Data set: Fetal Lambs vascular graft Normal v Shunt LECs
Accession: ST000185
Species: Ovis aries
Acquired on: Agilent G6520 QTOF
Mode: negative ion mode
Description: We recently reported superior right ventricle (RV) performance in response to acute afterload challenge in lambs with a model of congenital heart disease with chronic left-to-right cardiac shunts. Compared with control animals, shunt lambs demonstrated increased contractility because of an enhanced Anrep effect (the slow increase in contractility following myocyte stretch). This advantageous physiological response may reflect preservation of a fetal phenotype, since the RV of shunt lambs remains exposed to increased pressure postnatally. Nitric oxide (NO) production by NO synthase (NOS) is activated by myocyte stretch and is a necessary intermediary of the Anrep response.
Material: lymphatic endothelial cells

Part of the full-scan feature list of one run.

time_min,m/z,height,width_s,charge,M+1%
4.42,323.009,1.4e3,22,-,-
4.42,216.924,1.3e3,53,-,-
4.42,196.876,1.3e3,42,-,-
4.42,440.849,8.7e2,16,-,-
4.44,203.018,1.3e3,9,-,-
4.44,293.188,1.1e3,16,-,-
4.44,498.875,9.5e2,23,-,-
4.44,249.152,7.9e2,10,-,-
4.44,468.893,7.9e2,4,-,-
4.46,170.832,1.5e3,106,-,-
4.46,256.897,1.2e3,17,-,-
4.46,473.244,8.3e2,17,-,-
4.46,220.924,8.1e2,15,-,-
4.47,396.838,8.6e2,32,-,-
4.51,130.992,1.2e3,40,-,-
4.51,352.849,1.0e3,14,-,-
4.51,416.809,9.5e2,10,-,-
4.51,406.866,9.0e2,10,-,-
4.51,255.025,8.2e2,9,-,-
4.51,160.915,7.8e2,66,-,-
4.52,280.988,1.3e3,13,-,-
4.52,236.006,9.3e2,17,-,-
4.52,342.960,9.2e2,21,-,-
4.52,194.983,8.6e2,12,-,-
4.52,1042.032,8.3e2,137,-,-
4.52,161.002,8.3e2,31,-,-
4.54,420.858,8.4e2,11,-,-
4.56,129.091,1.3e3,65,-,-
4.56,882.996,1.2e3,28,-,-
4.56,984.987,1.1e3,8,-,-
4.56,908.049,1.0e3,26,-,-
4.56,180.995,9.7e2,27,-,-
4.56,414.822,9.6e2,13,-,-
4.56,482.938,9.1e2,40,-,-
4.56,486.937,9.0e2,18,-,-
4.56,443.254,7.6e2,14,-,-
4.57,204.911,9.2e2,89,-,-
4.57,264.929,8.4e2,17,-,-
4.57,783.003,7.7e2,99,-,-
4.59,445.199,1.0e3,9,-,-
4.59,297.149,8.1e2,22,-,-
4.61,156.952,1.2e3,38,-,-
4.61,239.126,8.4e2,32,-,-
4.61,174.954,8.1e2,23,-,-
4.61,330.979,8.1e2,23,-,-
4.62,323.215,1.2e3,8,-,-
4.62,241.972,9.8e2,37,-,-
4.64,158.919,9.1e2,73,-,-
4.64,1006.025,8.3e2,41,-,-
4.66,438.852,1.2e3,29,-,-
4.66,406.862,1.1e3,9,-,-
4.66,255.027,8.1e2,12,-,-
4.67,319.230,1.3e3,88,-,-
4.69,170.831,1.2e3,15,-,-
4.69,230.983,9.7e2,9,-,-
4.69,297.157,7.8e2,9,-,-
4.71,208.071,1.5e3,37,-,-
4.71,152.035,9.9e2,21,-,-
4.74,424.837,1.3e3,8,-,-
4.74,286.972,1.0e3,23,-,-
4.74,184.961,9.2e2,29,-,-
4.74,429.238,7.9e2,54,-,-
4.75,249.975,1.1e3,24,-,-
4.75,176.984,1.1e3,69,-,-
4.77,969.002,1.1e3,101,-,-
4.79,232.924,1.3e3,37,-,-
4.79,994.020,9.4e2,6,1,39
4.79,176.929,9.2e2,53,-,-
4.79,426.836,8.5e2,49,-,-
4.80,436.855,1.3e3,7,-,-
4.80,243.967,1.3e3,22,-,-
4.82,440.854,9.3e2,31,-,-
4.82,416.806,8.3e2,19,-,-
4.84,194.938,1.6e3,46,-,-
4.85,410.850,1.5e3,34,-,-
4.85,230.987,1.2e3,51,-,-
4.85,436.862,1.1e3,7,-,-
4.85,406.860,8.7e2,31,-,-
4.87,160.917,8.3e2,34,-,-
4.87,241.972,7.9e2,6,-,-
4.89,121.035,1.2e3,5,-,-
4.89,286.976,8.9e2,10,-,-
4.89,434.868,7.9e2,14,-,-
4.90,280.986,1.5e3,26,-,-
4.90,216.926,1.0e3,10,-,-
4.90,295.224,9.3e2,8,-,-
4.90,498.878,8.4e2,19,-,-
4.90,397.214,7.7e2,8,-,-
4.92,276.948,1.4e3,25,-,-
4.92,484.945,8.7e2,17,-,-
4.94,134.976,9.1e2,35,-,-
4.94,255.027,8.3e2,8,-,-
4.94,194.985,8.2e2,18,-,-
4.94,176.984,8.2e2,5,-,-
4.95,295.228,1.2e3,45,-,-
4.95,307.193,7.8e2,12,-,-
4.97,247.055,1.3e3,25,-,-
4.99,232.922,1.2e3,15,-,-
4.99,438.860,1.0e3,8,-,-
4.99,330.978,8.9e2,14,-,-
